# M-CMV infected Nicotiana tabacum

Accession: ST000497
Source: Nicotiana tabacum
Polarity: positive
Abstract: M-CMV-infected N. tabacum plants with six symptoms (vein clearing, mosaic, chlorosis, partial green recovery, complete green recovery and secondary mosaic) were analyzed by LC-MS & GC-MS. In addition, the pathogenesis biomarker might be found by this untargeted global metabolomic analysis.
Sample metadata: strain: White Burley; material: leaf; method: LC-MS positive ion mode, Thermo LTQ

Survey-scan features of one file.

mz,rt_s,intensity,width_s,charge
301.2,115,1.6e4,2,-
867.5,115,1.3e4,6,-
296.3,115,1.2e4,3,-
295.2,115,1.2e4,7,-
353.4,115,1.1e4,1,-
418.3,115,1.0e4,3,-
225.2,116,3.3e4,3,-
227.2,116,1.4e4,4,-
352.4,116,1.1e4,3,-
419.2,116,1.1e4,4,-
100.1,116,1.8e4,4,-
449.3,116,1.6e4,2,1
374.1,116,4.7e4,2,-
219.1,116,2.5e4,2,-
270.1,116,2.5e4,3,-
659.7,116,2.0e4,4,1
221.1,116,1.9e4,3,-
246.1,116,1.4e4,2,-
153.1,117,3.1e4,6,-
154.0,117,1.7e4,2,-
393.3,117,1.4e4,3,-
226.1,117,1.0e4,20,-
206.1,117,2.9e4,7,-
284.1,117,2.6e4,4,-
388.1,117,1.8e4,3,-
260.2,117,1.6e4,2,-
408.2,117,1.5e4,4,-
464.1,117,1.3e4,3,-
512.2,117,1.3e4,4,1
324.1,118,3.2e4,3,-
228.1,118,1.5e4,4,-
329.3,118,1.0e4,3,-
361.3,118,2.5e4,2,-
848.6,118,2.3e4,2,1
384.9,119,1.3e4,1,-
385.8,119,1.3e4,3,-
483.3,119,1.1e4,3,1
627.6,119,2.4e4,2,-
339.2,120,1.5e4,2,-
184.1,121,6.0e4,2,-
347.5,121,4.2e4,3,-
449.3,122,2.9e4,2,1
353.2,122,2.9e4,2,1
182.1,122,4.0e4,6,-
178.2,122,2.6e4,6,-
118.1,122,2.6e4,68,-
189.1,122,1.8e4,5,-
309.3,122,1.4e4,3,-
440.8,122,1.3e4,9,-
409.4,122,1.3e4,6,-
386.1,122,1.0e4,3,-
260.2,122,1.0e4,2,-
282.2,122,1.0e4,4,-
212.1,123,5.6e4,2,-
175.1,123,2.8e4,2,-
217.1,123,2.6e4,3,-
306.2,123,1.4e4,2,-
176.1,123,1.4e4,14,-
165.1,123,2.0e4,18,-
346.2,124,2.8e4,2,-
193.1,124,1.9e4,3,-
268.3,124,1.4e4,3,-
261.2,124,1.1e4,2,-
95.5,124,4.0e4,3,-
188.0,124,3.5e4,2,-
414.2,124,1.2e4,5,-
218.1,125,5.1e4,2,-
385.1,125,2.7e4,3,-
293.3,125,1.2e4,2,-
256.3,125,1.1e4,13,-
257.2,126,2.0e4,3,-
461.2,126,5.0e4,2,1
341.1,126,2.1e4,2,-
310.2,126,1.8e4,3,-
460.4,126,1.4e4,2,-
307.1,126,1.0e4,2,-
403.2,126,1.0e4,2,-
166.1,126,3.6e4,3,-
234.1,126,2.5e4,3,-
162.1,126,1.6e4,10,-
684.5,126,1.4e4,2,1
238.1,126,1.4e4,3,-
121.1,126,1.1e4,13,-
337.3,127,1.1e4,4,-
235.2,127,5.3e4,2,1
296.2,127,3.7e4,2,1
282.2,127,1.1e4,2,-
329.3,127,1.1e4,2,-
160.2,128,1.8e4,10,-
384.2,128,1.5e4,2,-
413.8,128,1.2e4,8,-
155.2,128,4.3e4,2,-
295.2,128,1.7e4,5,-
247.2,128,1.5e4,3,-
332.2,128,4.6e4,2,1
390.7,128,1.4e4,3,-
229.0,129,3.7e4,2,-
364.3,129,3.1e4,2,1
342.2,129,1.7e4,2,1
230.1,129,1.7e4,3,-
486.7,129,1.1e4,2,-
370.1,129,5.3e4,2,-
212.2,129,4.4e4,2,-
355.1,129,3.6e4,2,1
423.5,130,1.6e4,5,-
264.0,130,1.3e4,5,-
146.1,131,1.9e4,6,-
351.4,131,1.0e4,5,-
566.0,131,1.0e4,2,-
173.1,132,4.9e4,2,-
599.6,132,4.4e4,2,1
301.2,132,4.0e4,4,-
158.2,132,3.5e4,2,-
439.2,132,4.6e4,2,1
307.2,132,4.2e4,3,-
483.3,132,1.5e4,2,1
244.3,133,1.7e4,3,-
245.3,133,1.7e4,3,-
223.1,133,1.6e4,3,-
177.1,133,1.0e4,11,-
298.1,134,4.7e4,2,-
303.4,134,2.7e4,2,-
330.2,134,1.5e4,2,-
485.5,134,1.0e4,2,-
490.1,134,4.2e4,2,1
340.2,134,1.1e4,3,-
642.2,134,1.0e4,2,-
488.2,134,5.5e4,3,1
441.1,134,3.6e4,2,1
681.3,134,2.7e4,2,1
891.1,134,2.7e4,1,-
514.5,134,2.5e4,3,-
341.1,134,1.4e4,3,-
487.4,135,3.8e4,2,-
579.2,135,2.6e4,2,1
514.2,135,2.5e4,3,-
392.3,135,2.2e4,2,-
192.3,135,1.8e4,3,-
554.1,135,1.5e4,1,1
680.4,135,1.5e4,2,-
372.1,135,1.4e4,2,-
308.2,135,1.2e4,6,-
496.1,135,9.9e3,3,1
367.3,135,2.6e4,2,1
328.2,135,2.0e4,2,-
387.2,135,1.9e4,2,-
322.9,135,1.3e4,2,-
231.3,135,1.2e4,3,-
594.0,135,1.1e4,1,-
414.2,136,4.5e4,2,1
178.1,136,2.4e4,2,-
413.3,136,2.3e4,2,-
227.2,136,2.7e4,2,-
410.1,136,1.2e4,2,-
510.3,136,1.2e4,2,1
338.2,136,2.2e4,2,1
385.3,136,1.7e4,4,-
319.4,136,1.7e4,2,-
314.2,136,1.2e4,2,-
746.2,137,2.6e4,2,1
294.0,137,2.5e4,3,-
385.1,137,1.9e4,4,-
380.2,137,1.2e4,3,-
277.2,137,1.0e4,2,-
274.3,137,1.2e4,2,-
433.4,137,1.0e4,2,1
284.1,138,4.7e4,2,1
342.2,138,2.3e4,2,-
289.3,138,2.3e4,2,-
276.2,138,2.0e4,2,-
453.3,138,1.0e4,3,-
347.1,138,1.0e4,2,-
441.9,138,4.3e4,2,-
358.3,138,2.3e4,2,1
882.8,138,1.7e4,2,1
256.2,139,4.9e4,2,1
295.2,139,4.3e4,3,-
255.4,139,1.5e4,2,-
261.3,139,9.8e3,3,-
407.5,139,1.7e4,4,-
408.0,139,4.1e4,2,1
407.3,139,1.0e4,5,-
599.5,140,3.4e4,2,1
726.6,140,1.4e4,2,1
334.7,140,1.1e4,8,-
252.2,140,1.1e4,3,-
545.1,140,3.6e4,2,1
312.2,140,3.5e4,3,-
296.1,140,2.3e4,6,-
94.1,140,1.2e4,24,-
111.0,140,1.0e4,45,-
697.3,141,1.4e4,2,1
342.2,141,4.6e4,1,1
387.0,141,3.9e4,1,-
231.2,141,3.8e4,2,-
144.1,141,1.7e4,12,-
343.2,141,1.1e4,4,-
347.2,142,2.2e4,2,-
129.1,142,1.6e4,19,-
268.1,142,1.6e4,5,-
